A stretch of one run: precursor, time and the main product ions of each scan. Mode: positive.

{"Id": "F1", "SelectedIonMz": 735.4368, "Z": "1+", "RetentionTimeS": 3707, "mz": [379.3842,184.0671,718.2787,690.6631,689.6019,593.7083,321.9993,637.6855,716.8116,594.6995,615.6357,592.7152,679.6797,185.1203,495.3623,591.6802,395.3355,467.3688], "intensity": [9999,4646,4028,2863,2693,2663,2020,1760,1158,933,753,540,449,436,427,397,281,247]}

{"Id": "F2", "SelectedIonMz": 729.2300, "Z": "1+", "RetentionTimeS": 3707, "mz": [390.2979,391.3288,612.8047,339.3419,364.2766,711.7378,710.7217,597.8350,365.3594,392.3663,340.3819,366.3974,337.3875,598.7366], "intensity": [9999,2337,2180,2086,1900,1693,1506,1399,1382,933,604,282,224,210]}

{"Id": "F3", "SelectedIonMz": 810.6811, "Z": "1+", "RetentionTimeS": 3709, "mz": [627.5891,184.0731,751.5844,146.9816,264.2683,207.9978,626.5863,605.5456,750.5773,252.2668,603.5324,625.5250,563.0333,466.7304], "intensity": [9999,8100,4267,3283,1548,1323,1243,878,544,386,294,237,226,218]}

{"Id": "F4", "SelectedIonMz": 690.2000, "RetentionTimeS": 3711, "mz": [363.0235,361.0265,433.0844,362.0262,357.0670,359.0652,358.0671,432.0868,435.0833,434.0844,345.0136,431.0871,364.0238,343.0150,223.0809,360.0618,241.0916,149.0447,227.0392,221.0840,151.0416,225.0440,365.0199,344.0136,356.0709,301.0593,577.3792,222.0856,225.0762,239.0948,633.4402,283.0483,346.0113,228.0408,224.0823,287.0063], "intensity": [9999,8217,7964,5984,5788,5710,4599,3705,3428,3362,3284,3278,3191,2948,2870,2572,2518,2450,2328,2233,2062,2012,1892,1672,1627,1622,1482,1457,1321,1292,1222,1208,1182,1170,1160,1123]}

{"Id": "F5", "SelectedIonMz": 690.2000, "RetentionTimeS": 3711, "mz": [633.5085,634.5262,433.1243,432.1366,435.0985,434.0852,431.1030,359.0819,345.0826,671.8315,358.1191,672.7742,357.1340,343.0536,344.1178,361.1597,635.5641,657.3828,360.1603,430.1662,347.1711,346.0592,578.5557,577.6051,673.5594,449.1537,223.0883,342.1101], "intensity": [9999,9716,7714,4065,3847,3396,2890,1396,1117,1022,976,867,726,705,619,487,442,431,427,424,365,346,335,321,305,274,238,219]}

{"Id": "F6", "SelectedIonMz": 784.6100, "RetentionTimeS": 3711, "mz": [391.3274,390.3245,392.3188,766.7478,394.3901,395.3760,393.3876,643.6890,419.3868,184.0732,765.7642,418.4247,420.3774,725.7391,292.3227,724.6102,309.3033,366.3551], "intensity": [9999,6801,5273,4174,3591,2246,1916,1681,1141,842,840,725,633,460,286,252,243,221]}

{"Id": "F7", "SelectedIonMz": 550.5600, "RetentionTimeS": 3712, "mz": [533.6166,532.7302,494.5903,495.4751,515.7103,518.6669,123.1529,137.1215,531.7360,493.7327,151.1324,504.8565], "intensity": [9999,4744,1061,1059,733,701,648,628,576,360,326,322]}

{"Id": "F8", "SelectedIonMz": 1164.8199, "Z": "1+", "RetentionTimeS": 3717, "mz": [1147.0725,1053.1018,918.9393,885.7550,879.7932,981.1317,1150.0973,763.6501,1136.1720,675.8574,848.7388,852.6377,657.7090,811.1188,578.3727,781.8850,567.7014,428.3599,804.0396,1129.9032,708.9309,564.7076,583.5541,520.4728,506.4993,534.5721,824.8882,1102.1996,1045.9033,963.7297,1105.2605,883.0144,453.3925,937.9596,576.1095,659.8729], "intensity": [9999,4880,3076,2668,2614,2549,2141,2119,1982,1960,1833,1765,1578,1471,1462,1311,1260,1228,1115,1074,1008,941,931,884,816,807,789,787,749,746,746,695,682,624,614,613]}

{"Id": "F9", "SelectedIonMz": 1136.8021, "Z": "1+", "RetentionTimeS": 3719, "mz": [650.8379,632.8162,631.9116,975.0037,649.8464,648.7916,634.7666,1025.0667,974.2197,1118.9594,956.6624,414.4371,459.5258,1084.4189,812.5717,793.0525,618.7815,1094.3243,374.3357,1091.1801,534.4657,743.5825,575.3828,559.6083,588.6162,788.0170,272.1064,558.2250,997.9086,936.5532,1061.3492,757.8719,631.0383,404.2599,972.8971,629.7922], "intensity": [9999,7646,7597,6996,6362,3525,2369,2106,1755,1618,1396,1285,1045,1030,864,851,833,824,803,764,674,652,649,647,627,626,608,608,576,564,545,543,540,511,477,462]}

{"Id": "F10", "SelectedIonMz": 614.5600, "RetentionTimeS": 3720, "mz": [427.4330,264.2682,381.4284,595.6218,455.4634,292.2999,399.4028,265.2718,428.4369,456.4661,426.4340,353.3980,596.6273,325.3657,371.3711,409.4577,382.4320,398.3970,400.4075,380.4240,352.3943,469.4769,454.4652,354.4024,324.3630,580.6258,470.4861,266.2836,370.3656,483.5312,579.6171,441.4481,410.4607,469.5202,282.2801,372.3706], "intensity": [9999,7520,6549,5929,5806,5029,5008,4367,4006,3499,3461,3164,3160,2935,2423,2409,2150,2025,1997,1861,1759,1619,1424,1407,1401,1303,1280,1244,1232,1200,1015,972,929,895,891,868]}

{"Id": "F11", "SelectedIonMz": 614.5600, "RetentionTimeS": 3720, "mz": [595.7534,596.7388,427.5044,597.6454,579.6879,399.4846,426.5101,371.4144,264.2785,428.5101,469.6549,340.3700,454.6557,456.5186,315.3506,339.3974,357.2768,369.4388,580.6728,568.7720,497.6898,553.7970,578.6600,482.6780,468.6624,511.6864], "intensity": [9999,7050,5156,3274,3156,2549,2203,1399,1265,1124,1114,1099,1081,816,609,469,467,462,457,452,439,433,401,395,384,377]}

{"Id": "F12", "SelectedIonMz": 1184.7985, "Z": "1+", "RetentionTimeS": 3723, "mz": [1022.9534,1023.9423], "intensity": [9999,2179]}

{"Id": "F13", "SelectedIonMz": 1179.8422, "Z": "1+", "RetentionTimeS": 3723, "mz": [613.7731,1067.2115,1069.0367,568.3914,271.9566,1143.1267,580.6366,612.7536,833.8883,1133.1390,596.7200,569.8093,632.3690,618.7560,901.1580,576.5218,733.8887,1127.3757,403.7545,565.7253,806.6815,808.7726,924.6123,398.3156,983.7321,694.6630,351.4125,1051.1169,586.5636,255.2134,566.4490,646.6714,643.6984,575.0895,798.9469,556.6914], "intensity": [9999,9599,9364,9130,8178,7973,7094,6445,6415,6137,5971,5839,5644,5156,5082,5063,4956,4919,4841,4633,4504,4502,4499,4487,4216,4101,4084,3869,3816,3813,3769,3547,3532,3310,3215,3186]}

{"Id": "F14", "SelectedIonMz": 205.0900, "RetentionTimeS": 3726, "mz": [149.0703,163.1037,135.0875,163.9301,145.0929,187.2393,177.2273,190.0289,109.1022,148.1276,111.9948,161.1377,147.1061,146.1718,87.1002,144.1828,95.1074], "intensity": [9999,3025,2788,2134,969,944,937,531,478,419,409,400,381,375,304,247,229]}

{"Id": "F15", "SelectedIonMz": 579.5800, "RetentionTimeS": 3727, "mz": [266.2722,265.2823,560.6628,239.2487,240.2485,561.6757,322.3247,248.2673,247.2645,504.6004,313.3311,314.3277,267.2685,321.2956,135.1162,237.2515,294.3088,149.1297,238.2375,295.3486,123.1037,151.1524,293.3266,137.0962,268.2512,342.3817,309.3727,165.1789,522.6146,323.3760,264.3246,341.3625,548.6885,136.0985,150.1563,163.1352], "intensity": [9999,9604,6090,4501,4342,2918,2344,2333,2245,2090,1891,1836,1741,1627,1327,1308,1159,1049,1048,934,925,912,861,772,768,736,733,719,715,709,688,672,607,560,537,532]}

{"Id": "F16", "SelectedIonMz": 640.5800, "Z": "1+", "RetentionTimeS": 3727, "mz": [510.5247,264.2686,496.5090,296.3311,524.5400,292.3000,464.5193,622.6525,538.5553,482.4927,450.5037,242.2477,438.4671,412.4146,366.3743,478.5373,228.2320,352.3931,424.4512,256.2635,300.3260,452.4818,468.4766,284.2948,266.2840,466.4974,95.0856,254.2477,384.3836,606.6545,299.3183,436.4880,356.3891,454.4613,282.3162,368.3884], "intensity": [9999,9042,7846,6728,5781,4148,2059,1760,1693,1631,1614,1034,841,756,743,705,702,677,669,657,656,615,506,457,442,422,418,399,398,394,384,381,381,369,366,363]}

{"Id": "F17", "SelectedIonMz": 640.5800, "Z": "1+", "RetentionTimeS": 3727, "mz": [622.7731,264.3262,524.6338,621.8274,292.3429,623.7238,478.6621,538.7153,605.6862,480.6703,242.2700,584.5436,604.7844,340.3526,256.3129,312.3874,494.6648,228.2876,341.3566,580.7255,384.4640,339.3850], "intensity": [9999,2412,2073,1915,1017,937,626,624,504,481,407,392,382,381,358,278,277,267,237,230,219,212]}

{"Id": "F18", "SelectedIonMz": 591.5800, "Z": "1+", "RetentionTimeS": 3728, "mz": [535.5767,573.6811,545.6890,534.5745,572.7008,574.6436,555.6370,309.2798,308.3805,533.5897,338.3553,321.3307,307.3285,531.6883,293.2705,265.3087,279.2503,322.3131,377.3759,536.6769,324.4028,559.6530,195.1565,151.1375,349.3727], "intensity": [9999,4790,1164,981,818,596,565,417,416,394,390,355,351,334,289,287,271,252,243,236,233,232,211,211,209]}

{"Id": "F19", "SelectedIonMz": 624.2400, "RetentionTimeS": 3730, "mz": [221.0843,295.1030,239.0948,225.0429,149.0448,299.0616,369.1216,281.0509,167.0553,313.1134,355.0699,605.6440,359.0287,227.0225,606.6539,209.0114,223.0630], "intensity": [9999,7221,6625,6205,3650,3527,3415,1875,1429,1178,998,494,375,300,299,253,226]}

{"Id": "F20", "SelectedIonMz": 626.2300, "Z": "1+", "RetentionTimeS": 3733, "mz": [221.0842,225.0428,239.0948,149.0448,223.0807,295.1029,227.0387,299.0616,226.0431,241.0918,222.0848,297.1004,167.0555,301.0585,240.0951,281.0509,296.1035,283.0477,151.0413,300.0621,369.1206,282.0505,371.1206,313.1125,150.0438,357.0681,361.0239,315.1103,607.6614,168.0557,370.1230,169.0514,355.0676,207.0323,352.3900,620.6157], "intensity": [9999,8897,6227,6201,3998,3728,3349,3339,3019,2955,2914,2554,2368,2300,2099,1855,1473,1262,1190,1143,883,830,771,662,603,562,532,525,491,490,470,385,308,291,236,226]}

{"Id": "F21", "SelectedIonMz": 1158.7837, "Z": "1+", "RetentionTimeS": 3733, "mz": [996.8826,997.9342], "intensity": [9999,1470]}

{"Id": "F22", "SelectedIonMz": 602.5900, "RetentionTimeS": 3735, "mz": [584.6972,572.7064,282.3550,585.4011,380.4503], "intensity": [9999,1638,719,596,216]}

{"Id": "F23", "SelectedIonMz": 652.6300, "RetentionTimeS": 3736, "mz": [634.6116,300.2898,282.2791,264.2684,616.6009,318.3001,286.2739,268.2631,265.2526,250.2524,335.3313,304.2844,95.0859,311.2947,596.4187,620.5574,297.2799,97.1015], "intensity": [9999,3093,2738,1635,1474,1463,1018,751,649,503,411,364,286,268,236,222,216,202]}

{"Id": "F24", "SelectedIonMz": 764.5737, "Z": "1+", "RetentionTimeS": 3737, "mz": [491.5627,746.7866,266.2791,294.3435,575.6075,467.4944,579.6287,184.0625,747.8126,745.8289,292.3412,465.4165,706.8734,185.0883,677.5629,577.6447,701.8284,721.8384,708.5503,705.7706,603.7684,729.1395,704.7456,578.6135,729.8510,707.6638,623.7542,703.8105,665.7786,186.2028,721.2147,688.9240,666.8173,702.8827,267.0192,639.7252], "intensity": [9999,5930,5518,4705,4229,4035,3902,3629,2268,2089,1677,1149,1116,1100,1038,1031,1015,981,925,898,838,790,726,709,675,660,636,601,600,593,561,527,517,515,491,463]}

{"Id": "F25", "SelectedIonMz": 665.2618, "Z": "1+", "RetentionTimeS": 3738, "mz": [609.5194,608.5292,617.7413,646.7706,647.7365,618.7311,552.4948,553.5447,607.7378,630.7357,629.7525,619.8709,264.3015,616.7806,300.3629,648.8015,606.9049,628.7880,551.5808,323.4030,309.3382,337.4152], "intensity": [9999,9685,7989,5819,3976,2128,1691,1371,1329,938,790,651,597,585,569,561,516,438,415,327,218,210]}

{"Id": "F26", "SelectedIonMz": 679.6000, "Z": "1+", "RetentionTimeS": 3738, "mz": [567.3499,566.3468,623.4122,511.2891,441.2072,510.2840,440.2067,565.3430,184.0733,622.4056,384.1421], "intensity": [9999,4406,2846,1380,820,782,638,427,392,321,253]}

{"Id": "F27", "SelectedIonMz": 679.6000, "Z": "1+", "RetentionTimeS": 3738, "mz": [623.5331,622.5317,567.4935,661.7125,621.7767,662.6835,566.5989,660.8412,619.8198,621.0328], "intensity": [9999,1996,1223,834,426,420,317,253,233,208]}

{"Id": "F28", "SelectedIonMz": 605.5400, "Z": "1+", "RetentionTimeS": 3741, "mz": [265.2749,587.6833,586.7305,266.2788,530.6388,267.2218,247.2319,264.2970,322.3112,340.3156,248.2685,321.3289,531.6235,549.6448,339.3157,575.7417,588.7850,574.6954,151.1045,323.3205,569.7584,341.3914,135.0900,548.6092,237.2341,348.3720,137.0974,149.0853,249.2602,283.3405,150.1589,193.2352,136.1383,585.7498,291.3357,165.2028], "intensity": [9999,7285,7032,6976,2094,1916,1757,1742,1681,1578,1568,1538,1448,1435,1352,1043,1040,960,887,805,769,702,690,660,633,546,508,449,417,387,385,377,375,351,341,334]}

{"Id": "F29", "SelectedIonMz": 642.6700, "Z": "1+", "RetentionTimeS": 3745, "mz": [624.6560,297.3342,484.4992,526.5463,296.3311,540.5617,498.5150,512.5306,483.4968,470.4834,469.4802,497.5123,554.5777,511.5274,298.3375,525.5430,539.5580,553.5736,300.3221,264.2686,299.3176,568.5944,438.4948,466.5248,623.6557,243.2512,608.6634,437.4893,301.3246,452.5136,242.2475,451.5035,479.5396,424.4815,586.4490,285.2978], "intensity": [9999,8756,8073,6711,6707,6699,6511,6481,6001,5801,5264,4861,3866,3751,3513,3242,2949,2030,2022,1637,1516,1332,1312,1289,1284,1225,1223,1087,1082,1070,992,982,885,878,876,876]}

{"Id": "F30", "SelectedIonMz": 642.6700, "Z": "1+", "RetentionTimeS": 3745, "mz": [624.8035,623.8266,296.3684,586.6001,526.6519,539.6808,511.6725,540.6837,525.6676,554.6888,553.6816,482.7035,299.3629,465.6861,524.6654,510.6563,568.7061,606.8919,479.7104,625.7413,622.8875,493.7529,508.7167,567.7156,312.3452,385.4761,453.6622,257.3008,538.7016], "intensity": [9999,6389,1609,1561,1445,1229,1206,1201,1157,942,832,732,596,512,472,424,389,368,338,329,306,305,305,277,274,270,251,246,237]}

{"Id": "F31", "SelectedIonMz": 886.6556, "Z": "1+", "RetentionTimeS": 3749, "mz": [868.8945,210.1278,701.8026,799.7098,867.9253,246.0167,773.7941,745.8604,826.8379,774.9377,828.8719,854.8601,869.9594,827.8073,850.8372,629.6100,742.7300,604.5889,731.7819,797.8066,823.8976,838.8463,853.4189,830.6804,840.8140,577.6141,504.4345,544.5295,843.1038,796.9861,744.2217,851.8171,767.8680,783.8124,562.9221,770.9740], "intensity": [9999,9419,9074,4600,4135,3639,3417,3040,2598,1843,1583,1422,1299,1224,1076,901,845,814,768,762,748,703,702,666,606,602,601,594,553,540,534,524,518,517,489,486]}

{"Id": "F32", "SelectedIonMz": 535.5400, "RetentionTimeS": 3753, "mz": [517.6250,479.5812,518.5681,270.3391,123.0730,137.1386,151.1433,149.0989,503.6851,367.3998,177.1953,297.2945,165.1618,451.5223,394.4229,139.1563,437.4891,489.6813,267.2826,281.3045,478.5710,461.6732,268.2953,125.0874,181.1951,381.4708,163.1989,219.2010,155.1317,279.3116,324.3438], "intensity": [9999,1255,589,488,484,479,345,343,303,300,290,286,277,275,264,260,254,250,249,243,236,229,226,225,223,222,221,206,204,204,202]}

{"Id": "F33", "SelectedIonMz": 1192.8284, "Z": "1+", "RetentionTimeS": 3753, "mz": [1175.1245,1030.9139,1081.1254,590.4912,614.3992,625.0441,1030.0265,795.6851,952.8431,1098.7197,1157.5060,664.2714,446.6933,560.4257,790.5509,606.9266,456.4532,1119.3622,711.0029,582.4893,1161.0325,987.0458,834.2874,707.0314,1104.3646,1047.2338,782.6913,967.9645,460.4957,985.2255,1009.9888,940.9419,1134.9178,781.7126,545.4580,309.3382], "intensity": [9999,5435,4774,3914,2224,1998,1854,1848,1840,1833,1657,1616,1580,1513,1509,1502,1466,1441,1431,1368,1367,1320,1316,1310,1185,1067,1060,1051,983,979,961,951,950,942,863,828]}

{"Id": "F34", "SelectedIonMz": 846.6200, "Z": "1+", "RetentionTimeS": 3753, "mz": [184.0732,185.0767,186.0777,661.6064,146.9820,125.0003,264.2690,705.5702,787.5538,104.1060], "intensity": [9999,2220,1450,757,310,298,266,246,240,210]}

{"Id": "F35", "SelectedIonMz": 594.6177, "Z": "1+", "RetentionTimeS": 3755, "mz": [576.7507,577.7354,295.3565,267.3286,323.3823,338.4058,296.3483,538.5673], "intensity": [9999,3038,1145,821,706,610,526,524]}

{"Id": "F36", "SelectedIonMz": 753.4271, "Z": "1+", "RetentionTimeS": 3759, "mz": [628.8046,735.7610,697.6649,709.6698,629.7849,696.7136,710.6342,390.3532,734.8842,391.3113,693.8138,695.8523,364.4116,694.6758,655.7362,363.3934,692.9323,612.7109,707.2931,654.7604,473.5749,611.6823,471.4727,625.5968,415.4095,718.9495,414.2220,630.8050,641.6035,459.4742,736.7224,721.7520,393.4580,678.8884,620.8519,454.4195], "intensity": [9999,9072,8632,8321,7261,5855,5419,5315,4724,4172,1738,1641,1629,1483,1423,1400,1347,1236,1174,1056,1013,985,968,943,912,879,850,821,818,763,745,724,708,705,703,660]}

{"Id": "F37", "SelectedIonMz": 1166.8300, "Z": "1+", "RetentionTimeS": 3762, "mz": [1148.9631,1133.5862,736.6925,786.9479,578.3837,1082.0758,1121.3051,646.9962,759.1002,1131.3813,554.5186,524.4181,410.9722,280.1978,1102.6934,468.4776,1132.1893,343.3421,1123.4017], "intensity": [9999,5107,4101,3867,3139,2968,2900,2066,1556,1257,1193,910,715,638,599,583,558,494,408]}

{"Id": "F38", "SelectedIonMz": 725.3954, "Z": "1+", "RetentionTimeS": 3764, "mz": [351.3286,708.3917,333.3466,339.9846,707.3138,669.6327,352.1837], "intensity": [9999,4133,2900,2258,524,285,200]}

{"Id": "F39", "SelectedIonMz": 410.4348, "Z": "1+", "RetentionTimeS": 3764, "mz": [391.7424,217.1812,375.4063,308.2726,324.3084,353.3894,380.3997,157.1016,368.4350,374.4019,155.1564,369.3358,265.3094,269.2872,351.4011,336.4049,281.7763,192.1891,310.3138,337.3736,137.1723,296.3700], "intensity": [9999,7104,6865,5317,5102,4699,4111,4023,3859,3527,3415,2971,2235,2232,2232,2201,2164,2120,2118,2115,2073,1824]}

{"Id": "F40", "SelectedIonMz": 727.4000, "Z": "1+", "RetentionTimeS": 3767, "mz": [351.3611,352.4220,710.4031,709.3539,353.3976,333.3783,340.0104,341.1025,334.3871,342.0422,335.3653,670.6042,707.9138,364.3918,551.7253,671.7072,669.7042,453.4163,652.7640,354.1103,139.1694], "intensity": [9999,9687,9320,6952,5517,2749,2213,1952,1925,1764,1282,897,429,401,382,309,307,275,251,242,230]}

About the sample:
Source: Homo sapiens
Acquired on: LTQ Orbitrap Velos
Treatment: mock infection
Material: primary human airway epithelial cells
Method: lipidomics LC-MS/MS positive mode, HSS T3 column, LTQ Orbitrap Velos
Time: 0 h
Dataset: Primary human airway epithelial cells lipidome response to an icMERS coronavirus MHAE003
